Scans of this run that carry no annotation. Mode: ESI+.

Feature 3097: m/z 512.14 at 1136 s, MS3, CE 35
383.136 1.00; 423.116 0.02; 494.287 0.02

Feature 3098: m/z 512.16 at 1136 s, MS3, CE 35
383.127 1.00

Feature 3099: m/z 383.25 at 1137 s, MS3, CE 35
126.006 0.06; 127.011 0.02; 144.017 0.16; 158.901 0.06; 191.054 0.35; 193.080 0.09; 207.106 0.04; 223.000 0.11; 225.083 1.00; 231.096 0.13; 248.066 0.10; 249.144 0.25; 259.304 0.02; 276.024 0.58; 293.984 0.05; 365.592 0.07; 366.329 0.02

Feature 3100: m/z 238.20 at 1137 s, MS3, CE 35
101.075 0.22; 176.085 0.20; 193.131 0.08; 221.052 1.00

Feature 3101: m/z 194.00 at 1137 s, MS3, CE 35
158.838 0.08; 176.125 0.33; 176.991 1.00

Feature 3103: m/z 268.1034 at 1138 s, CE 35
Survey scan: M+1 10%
135.940 1.00

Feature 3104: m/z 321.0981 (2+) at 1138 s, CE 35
130.042 0.30; 193.034 0.02; 216.421 0.02; 238.578 0.04; 247.642 0.07; 256.562 0.86; 257.175 0.05; 280.689 0.07; 289.587 0.26; 303.163 0.02; 312.503 0.58; 313.319 0.04; 383.182 1.00; 384.251 0.06; 405.050 0.02; 423.291 0.09; 494.145 0.02; 512.208 0.97; 513.268 0.07; 552.239 0.17

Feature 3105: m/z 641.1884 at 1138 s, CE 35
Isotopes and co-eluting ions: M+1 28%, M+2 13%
383.258 0.81; 423.110 0.02; 494.346 0.05; 512.149 1.00; 623.207 0.20

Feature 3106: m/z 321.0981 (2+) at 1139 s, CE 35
129.950 0.41; 130.992 0.02; 190.977 0.03; 192.929 0.19; 238.503 0.03; 247.559 0.05; 256.604 0.86; 257.229 0.17; 276.483 0.04; 280.551 0.03; 289.650 0.35; 303.278 0.03; 304.293 0.03; 312.488 0.46; 313.172 0.13; 383.157 0.93; 384.143 0.18; 385.146 0.04; 405.165 0.02; 423.175 0.07; 424.233 0.03; 494.305 0.03; 512.169 1.00; 513.239 0.15; 514.276 0.04; 552.199 0.15; 553.286 0.03

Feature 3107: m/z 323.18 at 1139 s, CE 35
130.113 0.09; 131.004 0.04; 176.002 0.07; 176.974 0.12; 186.079 0.02; 192.991 0.58; 194.083 0.84; 234.235 0.05; 238.179 1.00; 257.957 0.45; 258.714 0.06; 264.123 0.37; 277.027 0.02; 291.230 0.03; 291.924 0.02; 305.229 0.11; 313.979 0.16

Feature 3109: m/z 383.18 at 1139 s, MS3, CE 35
125.867 0.03; 144.006 0.24; 144.903 0.02; 175.839 0.02; 191.063 0.24; 193.165 0.07; 207.250 0.04; 223.122 0.09; 225.074 1.00; 231.027 0.02; 248.213 0.03; 249.156 0.11; 276.103 0.57; 294.268 0.05

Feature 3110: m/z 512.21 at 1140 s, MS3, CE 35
225.114 0.03; 383.138 1.00; 494.339 0.03

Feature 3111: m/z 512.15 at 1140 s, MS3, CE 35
383.208 1.00

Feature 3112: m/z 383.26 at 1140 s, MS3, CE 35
126.079 0.03; 126.901 0.03; 144.009 0.24; 145.060 0.02; 159.170 0.03; 176.063 0.07; 190.996 0.45; 193.119 0.12; 207.217 0.02; 222.862 0.22; 225.093 1.00; 231.096 0.04; 248.049 0.04; 249.097 0.17; 276.110 0.42; 293.899 0.06; 365.952 0.04

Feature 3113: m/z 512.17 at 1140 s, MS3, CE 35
225.106 0.02; 383.275 1.00

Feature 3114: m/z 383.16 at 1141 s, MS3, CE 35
126.063 0.10; 143.968 0.18; 191.078 0.38; 193.077 0.13; 193.996 0.03; 223.087 0.14; 225.040 1.00; 231.060 0.02; 248.270 0.16; 249.071 0.26; 276.124 0.43; 366.076 0.04

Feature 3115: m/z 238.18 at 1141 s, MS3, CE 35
100.975 0.23; 176.125 0.17; 193.147 0.09; 221.082 1.00

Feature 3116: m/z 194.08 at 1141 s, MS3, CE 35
91.093 0.03; 159.038 0.12; 176.071 0.38; 176.954 1.00

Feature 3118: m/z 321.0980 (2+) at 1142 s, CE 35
129.988 0.33; 231.262 0.03; 238.503 0.03; 247.504 0.06; 256.628 0.86; 276.772 0.02; 280.811 0.08; 289.553 0.27; 290.216 0.02; 303.302 0.08; 312.531 0.51; 313.296 0.02; 383.172 1.00; 384.230 0.09; 405.095 0.02; 423.164 0.09; 494.214 0.03; 512.193 0.83; 513.195 0.08; 552.253 0.16

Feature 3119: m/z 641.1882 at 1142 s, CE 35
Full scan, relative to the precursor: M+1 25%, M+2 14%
383.203 0.81; 423.254 0.03; 494.234 0.05; 512.142 1.00; 552.384 0.04; 611.775 0.03; 623.360 0.15

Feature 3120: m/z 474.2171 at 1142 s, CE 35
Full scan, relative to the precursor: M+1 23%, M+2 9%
144.879 0.05; 259.079 0.03; 289.193 0.25; 293.979 0.73; 306.201 0.03; 307.172 0.04; 311.741 1.00; 324.950 0.41; 335.047 0.07; 345.283 0.06; 384.208 0.03; 399.319 0.04; 428.022 0.05; 430.091 0.10; 437.721 0.15; 445.521 0.03; 456.009 0.31; 456.908 0.08; 466.408 0.03; 467.354 0.04

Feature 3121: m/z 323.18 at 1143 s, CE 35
130.007 0.06; 176.066 0.08; 177.045 0.11; 186.123 0.04; 193.010 0.63; 194.084 1.00; 233.131 0.04; 234.160 0.06; 238.127 0.94; 240.177 0.03; 249.080 0.05; 257.955 0.27; 264.156 0.63; 278.148 0.04; 287.127 0.02; 290.966 0.08; 305.069 0.22; 306.145 0.02; 313.989 0.10

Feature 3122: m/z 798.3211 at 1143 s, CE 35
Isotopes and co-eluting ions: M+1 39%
324.348 0.17; 325.043 0.60; 341.966 0.05; 342.716 0.08; 407.819 0.04; 453.229 0.06; 456.495 0.05; 486.820 1.00; 504.779 0.29; 531.200 0.03; 605.389 0.02; 606.508 0.03; 636.208 0.89; 676.319 0.03; 701.478 0.06; 720.942 0.03; 757.521 0.10; 764.496 0.02; 769.315 0.02; 774.002 0.12

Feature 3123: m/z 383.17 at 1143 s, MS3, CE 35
125.848 0.13; 126.723 0.07; 140.898 0.02; 143.940 0.21; 145.270 0.06; 163.925 0.02; 191.002 0.30; 193.071 0.08; 223.067 0.13; 225.035 1.00; 230.980 0.06; 248.068 0.07; 249.080 0.36; 276.100 0.61; 312.068 0.06; 366.145 0.03

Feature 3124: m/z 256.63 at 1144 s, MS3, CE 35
90.042 0.03; 99.861 0.04; 129.935 0.02; 191.130 0.10; 198.001 0.24; 238.614 0.73; 247.671 1.00

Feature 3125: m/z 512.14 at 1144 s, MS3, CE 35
383.266 1.00; 423.339 0.03

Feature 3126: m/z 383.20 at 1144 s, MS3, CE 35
141.016 0.08; 190.969 0.13; 193.271 0.08; 206.963 0.02; 223.053 0.02; 225.067 1.00; 249.100 0.05; 276.102 0.32

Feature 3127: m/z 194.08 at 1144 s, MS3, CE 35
159.030 0.14; 165.976 0.02; 175.902 0.14; 177.050 1.00

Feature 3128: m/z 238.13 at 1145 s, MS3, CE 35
101.038 0.24; 176.078 0.11; 221.032 1.00

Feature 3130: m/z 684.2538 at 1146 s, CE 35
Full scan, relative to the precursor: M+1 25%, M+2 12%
290.168 0.76; 324.599 0.18; 504.913 1.00; 507.713 0.43

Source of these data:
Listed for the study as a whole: food metagenome, blank sample
Acquired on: LTQ-FT (Thermo Fisher Scientific)
Sample: food: Tofu; organism: food metagenome
Title: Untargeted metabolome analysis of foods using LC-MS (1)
